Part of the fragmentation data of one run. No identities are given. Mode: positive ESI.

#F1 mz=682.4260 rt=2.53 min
MZ | RA
---: | ---:
682.4256 | 21
651.1639 | 3
623.3676 | 4
623.3254 | 4
622.3383 | 100
586.3074 | 3
562.3423 | 2
541.8064 | 2
541.3991 | 2
541.2987 | 55
524.3911 | 5
510.7719 | 57
506.3692 | 2
506.3040 | 5
503.2473 | 2
499.3306 | 4
488.3241 | 4
459.2210 | 16
447.2203 | 6
400.1913 | 2
399.1953 | 4
377.2580 | 3
362.1397 | 4
328.2305 | 6
327.2299 | 5
321.2107 | 11
317.0755 | 2
104.1072 | 7

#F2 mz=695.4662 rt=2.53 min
MZ | RA
---: | ---:
695.4658 | 45
686.3224 | 3
678.4016 | 2
677.4092 | 5
664.2843 | 8
661.4812 | 2
661.2398 | 5
659.3793 | 7
652.3179 | 3
635.4932 | 9
635.3665 | 3
635.2657 | 4
605.1984 | 9
605.1732 | 5
580.5428 | 9
580.3393 | 2
575.2743 | 2
562.3168 | 6
554.3368 | 100
546.3675 | 3
524.3775 | 5
524.3394 | 3
511.2942 | 3
476.3404 | 3
262.0821 | 5
203.0061 | 5
184.0724 | 2
104.1084 | 10

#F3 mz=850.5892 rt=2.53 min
MZ | RA
---: | ---:
850.5901 | 100
832.5173 | 1
832.4683 | 1
820.0161 | 1
791.5069 | 1
791.4715 | 1
791.4408 | 2
791.4156 | 1
789.5033 | 2
667.4736 | 1
667.4516 | 2
568.3369 | 7
546.3513 | 53
524.3694 | 1
520.2769 | 1
487.2782 | 11
465.2379 | 14
184.0748 | 1
104.1094 | 1

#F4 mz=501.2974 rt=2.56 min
MZ | RA
---: | ---:
501.2986 | 46
499.6963 | 1
479.7758 | 2
477.2294 | 5
470.7700 | 3
459.2181 | 15
441.2568 | 12
441.1537 | 1
399.2421 | 2
381.2319 | 36
364.9714 | 1
346.9609 | 3
341.3075 | 3
339.2211 | 14
323.2239 | 1
321.2109 | 100
307.1971 | 2
290.9350 | 6
234.9081 | 1
192.9577 | 2
136.9322 | 3
62.0622 | 2

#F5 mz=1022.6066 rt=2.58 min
MZ | RA
---: | ---:
1022.6142 | 100
1008.6123 | 1
1001.6165 | 2
992.0772 | 6
978.4617 | 4
962.6832 | 1
962.6397 | 2
962.4979 | 2
962.4415 | 5
961.5612 | 2
916.4446 | 2
879.4805 | 3
781.9512 | 2
740.5099 | 3
740.4705 | 2
740.3689 | 6
740.2587 | 3
692.5265 | 15
692.4103 | 1
692.3637 | 2
691.5258 | 8
525.3743 | 6
524.3707 | 89
506.3597 | 8
504.3263 | 1
482.3239 | 2
341.3126 | 1
184.0723 | 4

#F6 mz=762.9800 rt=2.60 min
MZ | RA
---: | ---:
710.8990 | 1
703.4789 | 6
702.4539 | 18
659.4301 | 4
524.3688 | 100
487.2716 | 2
432.2244 | 18
372.2511 | 2
368.3132 | 3
341.3012 | 4
310.3119 | 3
295.1945 | 14
203.1082 | 2
184.0754 | 10
104.1066 | 2

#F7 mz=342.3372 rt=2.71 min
MZ | RA
---: | ---:
342.3384 | 97
325.3195 | 4
325.3020 | 3
324.3270 | 2
324.2855 | 4
307.2972 | 3
301.2167 | 2
301.1481 | 3
301.0734 | 2
294.2798 | 2
288.7184 | 2
283.2612 | 100
282.2801 | 4
279.2398 | 1
195.0366 | 5
97.0990 | 1
95.0837 | 1
71.0860 | 1
57.0716 | 3

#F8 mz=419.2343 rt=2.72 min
MZ | RA
---: | ---:
402.3332 | 1
384.3491 | 1
384.3271 | 8
377.2584 | 1
377.2502 | 3
366.3220 | 9
360.2343 | 6
359.2256 | 100
357.3471 | 2
297.1610 | 2
293.1756 | 1
256.2213 | 3
221.1430 | 2
221.1295 | 3
199.0603 | 2
195.1174 | 3
195.0376 | 2
193.0980 | 2
149.0220 | 8
133.1028 | 1
129.0704 | 1
117.0714 | 28
91.0544 | 3
71.0892 | 1

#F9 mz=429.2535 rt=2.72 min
MZ | RA
---: | ---:
429.2516 | 100
412.1878 | 2
411.3114 | 1
387.2421 | 1
371.0538 | 6
369.2702 | 4
369.2297 | 17
351.2332 | 1
331.2149 | 1
327.2266 | 8
313.2084 | 16
309.2102 | 34
308.2276 | 2
295.3181 | 1
295.1941 | 83
225.1110 | 1
195.0255 | 1
131.0049 | 1

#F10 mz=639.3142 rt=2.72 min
MZ | RA
---: | ---:
639.3115 | 100
637.2397 | 1
583.2456 | 42
582.2703 | 2
582.2427 | 8
581.3839 | 1
581.2342 | 1
579.4560 | 1
579.2250 | 1
527.2122 | 1
527.1818 | 10
526.1854 | 6
525.1730 | 1
498.3522 | 1
471.1265 | 2
470.1242 | 2
395.1008 | 1
395.0823 | 1
394.1178 | 1
394.0931 | 2
393.0898 | 1
369.2191 | 1
339.0275 | 3
338.0371 | 1
337.0283 | 3
327.2195 | 1
309.2159 | 1
295.1921 | 2

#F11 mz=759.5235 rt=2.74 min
MZ | RA
---: | ---:
759.5255 | 80
715.4699 | 2
700.4336 | 2
699.4931 | 60
699.2295 | 2
639.4753 | 4
625.5027 | 2
625.4752 | 3
625.4560 | 6
625.4309 | 5
607.4586 | 9
581.2495 | 1
504.1203 | 3
461.2744 | 2
461.2478 | 2
451.2296 | 5
429.2505 | 100
428.0030 | 1
403.2760 | 5
387.2393 | 8
377.1940 | 1
369.2258 | 7
353.2635 | 3
324.9004 | 2
313.2120 | 4
295.1961 | 22
281.0540 | 1
184.0745 | 4

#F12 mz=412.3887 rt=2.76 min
MZ | RA
---: | ---:
412.3904 | 93
395.2882 | 15
395.2209 | 7
394.2703 | 7
362.2189 | 2
353.2693 | 46
349.3019 | 6
293.0105 | 6
250.9912 | 3
232.9789 | 10
218.0217 | 67
217.0180 | 79
167.0376 | 3
150.0231 | 4
149.0251 | 4
149.0148 | 2
100.1128 | 25
88.0762 | 2
86.0979 | 2
80.9469 | 1
59.0627 | 100
55.0566 | 2

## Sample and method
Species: Homo sapiens
Strain: HepG2
Material: cultured liver cells
Method: positive mode QTOF
Project: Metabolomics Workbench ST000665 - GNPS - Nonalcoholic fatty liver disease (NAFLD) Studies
